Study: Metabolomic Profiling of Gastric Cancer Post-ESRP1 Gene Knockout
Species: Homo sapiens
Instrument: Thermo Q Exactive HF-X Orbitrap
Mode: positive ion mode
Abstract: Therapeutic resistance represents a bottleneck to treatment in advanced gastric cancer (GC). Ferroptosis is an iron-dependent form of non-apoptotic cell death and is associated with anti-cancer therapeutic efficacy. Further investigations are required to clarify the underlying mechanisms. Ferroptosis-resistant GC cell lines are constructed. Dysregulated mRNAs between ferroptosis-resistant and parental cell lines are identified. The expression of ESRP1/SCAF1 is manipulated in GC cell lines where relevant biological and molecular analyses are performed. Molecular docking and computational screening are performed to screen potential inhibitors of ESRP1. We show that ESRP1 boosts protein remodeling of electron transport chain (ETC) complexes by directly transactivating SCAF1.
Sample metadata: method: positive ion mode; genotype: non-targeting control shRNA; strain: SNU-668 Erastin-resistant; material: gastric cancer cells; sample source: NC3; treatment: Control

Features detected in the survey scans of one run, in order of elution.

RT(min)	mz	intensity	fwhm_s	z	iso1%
4.37	304.2109	1.7e6	3	-	-
4.37	828.7572	8.1e5	3	-	-
4.37	592.9317	8.0e5	5	-	-
4.38	84.0662	1.9e6	2	-	-
4.39	114.0734	8.4e6	3	-	-
4.39	828.2563	1.9e6	9	-	-
4.40	276.1257	1.4e6	4	-	-
4.40	709.7906	1.1e6	14	-	-
4.40	95.0442	1.3e7	14	-	-
4.40	102.0916	1.2e7	2	-	-
4.40	594.4332	1.1e6	4	-	-
4.40	679.0656	1.1e6	19	-	-
4.40	754.2290	1.1e6	3	-	-
4.40	950.4896	8.3e5	4	-	-
4.41	828.0893	1.9e6	10	2	81
4.42	74.0327	3.6e6	6	-	-
4.42	770.7315	1.3e6	5	-	-
4.42	791.7418	9.4e5	7	-	-
4.43	102.0916	1.2e7	2	-	-
4.43	827.9221	1.4e6	7	-	-
4.44	103.5608	1.5e7	21	-	-
4.44	114.0735	8.5e6	10	-	-
4.44	149.0476	1.5e6	150	-	-
4.44	710.0769	1.2e6	7	-	-
4.44	423.2739	9.9e5	3	-	-
4.45	100.0246	1.3e7	23	-	-
4.45	360.2118	1.6e6	3	-	-
4.45	224.0735	1.2e6	3	-	-
4.45	82.5514	9.1e5	19	-	-
4.46	102.0916	1.1e7	3	-	-
4.46	84.0664	2.1e6	2	-	-
4.46	745.7125	1.1e6	5	3	133
4.47	594.5584	1.0e6	6	-	-
4.47	85.0848	1.5e7	3	1	4
4.48	790.0746	1.1e6	12	-	-
4.48	565.7989	8.6e5	8	-	-
4.49	677.3506	1.2e6	3	-	-
4.49	791.9095	1.1e6	9	2	106
4.49	89.5453	8.0e5	9	-	-
4.50	102.0916	1.3e7	4	-	-
